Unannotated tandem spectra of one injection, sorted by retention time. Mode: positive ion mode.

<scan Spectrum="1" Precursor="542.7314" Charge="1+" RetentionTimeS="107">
<peaks>
<p mz="524.9146" intensity="1"/>
<p mz="290.8471" intensity="24"/>
<p mz="206.8859" intensity="100"/>
<p mz="202.2347" intensity="1"/>
<p mz="122.9247" intensity="67"/>
</peaks>
</scan>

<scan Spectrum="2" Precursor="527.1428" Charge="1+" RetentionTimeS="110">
<peaks>
<p mz="407.0986" intensity="20"/>
<p mz="365.1072" intensity="83"/>
<p mz="347.0786" intensity="55"/>
<p mz="305.0664" intensity="19"/>
<p mz="275.0556" intensity="20"/>
<p mz="261.0288" intensity="16"/>
<p mz="257.0448" intensity="14"/>
<p mz="245.0445" intensity="100"/>
<p mz="221.0447" intensity="21"/>
<p mz="203.0340" intensity="33"/>
</peaks>
</scan>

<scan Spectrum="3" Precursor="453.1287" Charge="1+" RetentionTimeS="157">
<peaks>
<p mz="453.1282" intensity="26"/>
<p mz="425.1338" intensity="12"/>
<p mz="407.1215" intensity="19"/>
<p mz="347.1003" intensity="16"/>
<p mz="336.3501" intensity="6"/>
<p mz="333.0857" intensity="12"/>
<p mz="307.0700" intensity="6"/>
<p mz="297.0840" intensity="22"/>
<p mz="279.0748" intensity="100"/>
<p mz="261.0645" intensity="9"/>
</peaks>
</scan>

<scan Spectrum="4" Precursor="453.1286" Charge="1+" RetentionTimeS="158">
<peaks>
<p mz="453.1307" intensity="28"/>
<p mz="425.1325" intensity="22"/>
<p mz="407.1212" intensity="21"/>
<p mz="371.1035" intensity="7"/>
<p mz="347.1017" intensity="22"/>
<p mz="336.3174" intensity="8"/>
<p mz="333.0848" intensity="15"/>
<p mz="297.0866" intensity="22"/>
<p mz="279.0748" intensity="100"/>
<p mz="261.0654" intensity="10"/>
</peaks>
</scan>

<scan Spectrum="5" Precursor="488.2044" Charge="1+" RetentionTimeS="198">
<peaks>
<p mz="470.1935" intensity="23"/>
<p mz="336.2522" intensity="11"/>
<p mz="305.1499" intensity="26"/>
<p mz="287.1395" intensity="21"/>
<p mz="269.1296" intensity="7"/>
<p mz="263.1034" intensity="34"/>
<p mz="208.0966" intensity="100"/>
<p mz="180.1024" intensity="9"/>
<p mz="150.0550" intensity="8"/>
<p mz="98.0609" intensity="16"/>
</peaks>
</scan>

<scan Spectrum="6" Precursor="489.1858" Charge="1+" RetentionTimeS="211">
<peaks>
<p mz="443.1555" intensity="9"/>
<p mz="336.2319" intensity="10"/>
<p mz="336.1964" intensity="13"/>
<p mz="309.1565" intensity="9"/>
<p mz="309.1212" intensity="100"/>
<p mz="163.1125" intensity="22"/>
<p mz="147.0663" intensity="8"/>
<p mz="129.0554" intensity="15"/>
<p mz="85.0293" intensity="25"/>
<p mz="71.0501" intensity="13"/>
</peaks>
</scan>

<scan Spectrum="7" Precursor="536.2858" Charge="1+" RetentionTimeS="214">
<peaks>
<p mz="536.2866" intensity="83"/>
<p mz="374.2319" intensity="15"/>
<p mz="356.2218" intensity="100"/>
<p mz="336.2344" intensity="3"/>
<p mz="336.1998" intensity="4"/>
<p mz="330.2091" intensity="3"/>
<p mz="206.1545" intensity="6"/>
<p mz="177.0540" intensity="3"/>
<p mz="151.0752" intensity="21"/>
<p mz="85.0292" intensity="5"/>
</peaks>
</scan>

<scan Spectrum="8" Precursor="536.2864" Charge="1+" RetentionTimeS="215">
<peaks>
<p mz="536.2859" intensity="98"/>
<p mz="374.2333" intensity="9"/>
<p mz="356.2214" intensity="100"/>
<p mz="292.6850" intensity="4"/>
<p mz="226.1776" intensity="5"/>
<p mz="202.9167" intensity="4"/>
<p mz="151.0749" intensity="19"/>
<p mz="85.0290" intensity="6"/>
<p mz="72.0216" intensity="4"/>
<p mz="67.9375" intensity="4"/>
</peaks>
</scan>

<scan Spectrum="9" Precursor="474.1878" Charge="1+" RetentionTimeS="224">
<peaks>
<p mz="335.1234" intensity="100"/>
<p mz="305.1115" intensity="13"/>
<p mz="299.1033" intensity="14"/>
<p mz="289.1186" intensity="14"/>
<p mz="287.1019" intensity="19"/>
<p mz="271.1069" intensity="31"/>
<p mz="206.0449" intensity="18"/>
<p mz="177.0546" intensity="14"/>
<p mz="166.0855" intensity="12"/>
<p mz="147.0443" intensity="11"/>
</peaks>
</scan>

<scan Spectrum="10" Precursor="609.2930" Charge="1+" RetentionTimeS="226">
<peaks>
<p mz="531.2609" intensity="6"/>
<p mz="390.1805" intensity="7"/>
<p mz="305.1497" intensity="23"/>
<p mz="287.1389" intensity="100"/>
<p mz="270.1127" intensity="9"/>
<p mz="269.1283" intensity="7"/>
<p mz="243.1490" intensity="6"/>
<p mz="148.0756" intensity="10"/>
<p mz="146.0601" intensity="34"/>
<p mz="142.0863" intensity="7"/>
</peaks>
</scan>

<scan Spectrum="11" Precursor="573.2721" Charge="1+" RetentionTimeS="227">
<peaks>
<p mz="539.6675" intensity="5"/>
<p mz="531.2609" intensity="57"/>
<p mz="513.2471" intensity="6"/>
<p mz="432.1915" intensity="41"/>
<p mz="406.2114" intensity="6"/>
<p mz="390.1812" intensity="100"/>
<p mz="292.1222" intensity="7"/>
<p mz="287.1403" intensity="11"/>
<p mz="251.1188" intensity="7"/>
<p mz="249.1025" intensity="10"/>
</peaks>
</scan>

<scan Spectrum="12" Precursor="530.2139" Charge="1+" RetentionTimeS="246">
<peaks>
<p mz="480.1768" intensity="28"/>
<p mz="452.1841" intensity="3"/>
<p mz="372.1090" intensity="3"/>
<p mz="371.1236" intensity="100"/>
<p mz="353.1131" intensity="5"/>
<p mz="339.0976" intensity="58"/>
<p mz="313.1180" intensity="6"/>
<p mz="311.1042" intensity="3"/>
<p mz="295.1088" intensity="4"/>
<p mz="206.0818" intensity="3"/>
</peaks>
</scan>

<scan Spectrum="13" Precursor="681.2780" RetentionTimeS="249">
<peaks>
<p mz="663.2656" intensity="7"/>
<p mz="345.1440" intensity="7"/>
<p mz="337.1392" intensity="23"/>
<p mz="319.1287" intensity="100"/>
<p mz="313.1181" intensity="7"/>
<p mz="301.1182" intensity="41"/>
<p mz="259.1079" intensity="4"/>
<p mz="206.0810" intensity="5"/>
<p mz="204.0655" intensity="6"/>
<p mz="140.0706" intensity="4"/>
</peaks>
</scan>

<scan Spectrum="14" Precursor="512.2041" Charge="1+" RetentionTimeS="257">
<peaks>
<p mz="480.1755" intensity="14"/>
<p mz="452.1820" intensity="3"/>
<p mz="371.1236" intensity="100"/>
<p mz="353.1140" intensity="7"/>
<p mz="340.1057" intensity="3"/>
<p mz="339.0972" intensity="64"/>
<p mz="321.0889" intensity="3"/>
<p mz="311.1024" intensity="6"/>
<p mz="299.1025" intensity="3"/>
<p mz="295.1069" intensity="3"/>
</peaks>
</scan>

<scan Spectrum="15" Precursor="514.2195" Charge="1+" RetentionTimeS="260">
<peaks>
<p mz="482.1909" intensity="56"/>
<p mz="473.1695" intensity="8"/>
<p mz="440.1826" intensity="10"/>
<p mz="341.1135" intensity="100"/>
<p mz="331.1291" intensity="12"/>
<p mz="313.1183" intensity="60"/>
<p mz="252.1599" intensity="13"/>
<p mz="176.0348" intensity="10"/>
<p mz="174.0547" intensity="15"/>
<p mz="140.0707" intensity="22"/>
</peaks>
</scan>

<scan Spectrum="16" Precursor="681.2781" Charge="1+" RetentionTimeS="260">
<peaks>
<p mz="483.2919" intensity="2"/>
<p mz="345.1428" intensity="4"/>
<p mz="337.1393" intensity="19"/>
<p mz="319.1287" intensity="100"/>
<p mz="313.1182" intensity="3"/>
<p mz="301.1182" intensity="47"/>
<p mz="259.1077" intensity="3"/>
<p mz="206.0815" intensity="4"/>
<p mz="204.0655" intensity="6"/>
<p mz="140.0708" intensity="3"/>
</peaks>
</scan>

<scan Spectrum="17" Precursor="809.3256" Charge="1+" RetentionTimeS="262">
<peaks>
<p mz="809.3237" intensity="100"/>
<p mz="745.9032" intensity="4"/>
<p mz="471.2232" intensity="16"/>
<p mz="321.0968" intensity="4"/>
<p mz="236.7891" intensity="3"/>
<p mz="207.0647" intensity="8"/>
<p mz="194.0923" intensity="32"/>
<p mz="177.0546" intensity="64"/>
<p mz="152.0707" intensity="6"/>
<p mz="82.8695" intensity="3"/>
</peaks>
</scan>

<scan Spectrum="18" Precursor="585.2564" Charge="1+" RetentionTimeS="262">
<peaks>
<p mz="585.2569" intensity="100"/>
<p mz="498.4565" intensity="6"/>
<p mz="386.9506" intensity="6"/>
<p mz="368.0625" intensity="5"/>
<p mz="338.0228" intensity="5"/>
<p mz="277.1670" intensity="6"/>
<p mz="260.1388" intensity="7"/>
<p mz="187.1485" intensity="5"/>
<p mz="147.0439" intensity="25"/>
<p mz="114.1034" intensity="13"/>
</peaks>
</scan>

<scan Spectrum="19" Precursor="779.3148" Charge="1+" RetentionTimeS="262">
<peaks>
<p mz="779.3131" intensity="100"/>
<p mz="441.2123" intensity="8"/>
<p mz="339.1034" intensity="3"/>
<p mz="321.0985" intensity="4"/>
<p mz="194.0924" intensity="24"/>
<p mz="177.0547" intensity="69"/>
<p mz="152.0709" intensity="5"/>
<p mz="145.0287" intensity="4"/>
<p mz="128.1298" intensity="2"/>
<p mz="62.0178" intensity="2"/>
</peaks>
</scan>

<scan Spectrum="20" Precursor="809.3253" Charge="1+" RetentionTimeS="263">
<peaks>
<p mz="809.3246" intensity="100"/>
<p mz="540.0954" intensity="6"/>
<p mz="493.1535" intensity="8"/>
<p mz="471.2249" intensity="18"/>
<p mz="207.0661" intensity="8"/>
<p mz="194.0925" intensity="29"/>
<p mz="192.1281" intensity="6"/>
<p mz="177.0544" intensity="51"/>
<p mz="81.9113" intensity="5"/>
<p mz="80.9784" intensity="5"/>
</peaks>
</scan>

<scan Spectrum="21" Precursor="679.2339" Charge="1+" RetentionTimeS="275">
<peaks>
<p mz="343.1269" intensity="2"/>
<p mz="341.1359" intensity="14"/>
<p mz="337.1359" intensity="2"/>
<p mz="323.1227" intensity="6"/>
<p mz="321.0971" intensity="3"/>
<p mz="319.1288" intensity="13"/>
<p mz="301.1183" intensity="10"/>
<p mz="207.0766" intensity="3"/>
<p mz="177.0546" intensity="100"/>
<p mz="145.0284" intensity="6"/>
</peaks>
</scan>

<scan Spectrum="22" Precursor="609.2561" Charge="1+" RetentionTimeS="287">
<peaks>
<p mz="609.2613" intensity="20"/>
<p mz="591.2458" intensity="28"/>
<p mz="573.2342" intensity="9"/>
<p mz="454.1969" intensity="12"/>
<p mz="452.1816" intensity="100"/>
<p mz="436.1868" intensity="91"/>
<p mz="313.1183" intensity="42"/>
<p mz="296.1145" intensity="16"/>
<p mz="295.1067" intensity="19"/>
<p mz="110.1237" intensity="4"/>
</peaks>
</scan>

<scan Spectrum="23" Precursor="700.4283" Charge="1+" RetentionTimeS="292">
<peaks>
<p mz="538.3734" intensity="41"/>
<p mz="520.3633" intensity="80"/>
<p mz="502.3525" intensity="100"/>
<p mz="484.3428" intensity="18"/>
</peaks>
</scan>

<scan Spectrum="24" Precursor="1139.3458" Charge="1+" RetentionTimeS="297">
<peaks>
<p mz="1099.3568" intensity="2"/>
<p mz="745.8040" intensity="4"/>
<p mz="463.1279" intensity="2"/>
<p mz="353.1228" intensity="18"/>
<p mz="317.0653" intensity="28"/>
<p mz="207.0651" intensity="100"/>
<p mz="175.0389" intensity="10"/>
<p mz="129.0551" intensity="2"/>
<p mz="111.0442" intensity="3"/>
<p mz="85.0289" intensity="3"/>
</peaks>
</scan>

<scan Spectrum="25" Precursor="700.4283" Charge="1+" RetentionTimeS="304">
<peaks>
<p mz="593.8948" intensity="6"/>
<p mz="538.3734" intensity="48"/>
<p mz="520.3631" intensity="100"/>
<p mz="502.3511" intensity="26"/>
<p mz="484.3426" intensity="8"/>
<p mz="396.4696" intensity="6"/>
<p mz="177.0539" intensity="5"/>
<p mz="97.0282" intensity="5"/>
</peaks>
</scan>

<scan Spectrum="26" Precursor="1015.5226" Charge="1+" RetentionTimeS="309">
<peaks>
<p mz="455.3521" intensity="7"/>
<p mz="437.3412" intensity="100"/>
<p mz="409.3461" intensity="5"/>
<p mz="391.3356" intensity="13"/>
<p mz="247.1693" intensity="10"/>
<p mz="215.1794" intensity="6"/>
<p mz="203.1794" intensity="25"/>
<p mz="201.1637" intensity="13"/>
<p mz="191.1794" intensity="7"/>
<p mz="189.1637" intensity="12"/>
</peaks>
</scan>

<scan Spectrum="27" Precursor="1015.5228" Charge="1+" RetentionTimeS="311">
<peaks>
<p mz="455.3519" intensity="7"/>
<p mz="437.3412" intensity="100"/>
<p mz="409.3465" intensity="5"/>
<p mz="391.3362" intensity="12"/>
<p mz="247.1693" intensity="10"/>
<p mz="215.1796" intensity="6"/>
<p mz="203.1794" intensity="20"/>
<p mz="201.1637" intensity="12"/>
<p mz="191.1792" intensity="5"/>
<p mz="189.1636" intensity="11"/>
</peaks>
</scan>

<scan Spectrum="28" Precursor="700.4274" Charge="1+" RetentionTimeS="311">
<peaks>
<p mz="700.4304" intensity="3"/>
<p mz="538.3738" intensity="43"/>
<p mz="520.3631" intensity="100"/>
<p mz="502.3525" intensity="52"/>
<p mz="484.3423" intensity="17"/>
</peaks>
</scan>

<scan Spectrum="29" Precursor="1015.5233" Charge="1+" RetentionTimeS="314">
<peaks>
<p mz="455.3519" intensity="6"/>
<p mz="437.3412" intensity="100"/>
<p mz="391.3363" intensity="12"/>
<p mz="247.1701" intensity="8"/>
<p mz="229.1948" intensity="7"/>
<p mz="215.1796" intensity="7"/>
<p mz="203.1793" intensity="23"/>
<p mz="201.1638" intensity="13"/>
<p mz="191.1788" intensity="7"/>
<p mz="189.1634" intensity="11"/>
</peaks>
</scan>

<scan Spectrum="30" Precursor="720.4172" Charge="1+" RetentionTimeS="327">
<peaks>
<p mz="505.3144" intensity="22"/>
<p mz="487.3045" intensity="100"/>
<p mz="469.2945" intensity="73"/>
<p mz="451.2832" intensity="34"/>
<p mz="389.2333" intensity="14"/>
<p mz="353.1953" intensity="14"/>
<p mz="335.1866" intensity="14"/>
<p mz="253.1068" intensity="22"/>
<p mz="237.1124" intensity="14"/>
<p mz="109.1014" intensity="17"/>
</peaks>
</scan>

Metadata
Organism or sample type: Praecereus saxicola
Acquired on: Orbitrap Fusion
Material: leaf
Setting: botanical garden, adult live plants
Title: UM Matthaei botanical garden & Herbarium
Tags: Plant peptides
Accession: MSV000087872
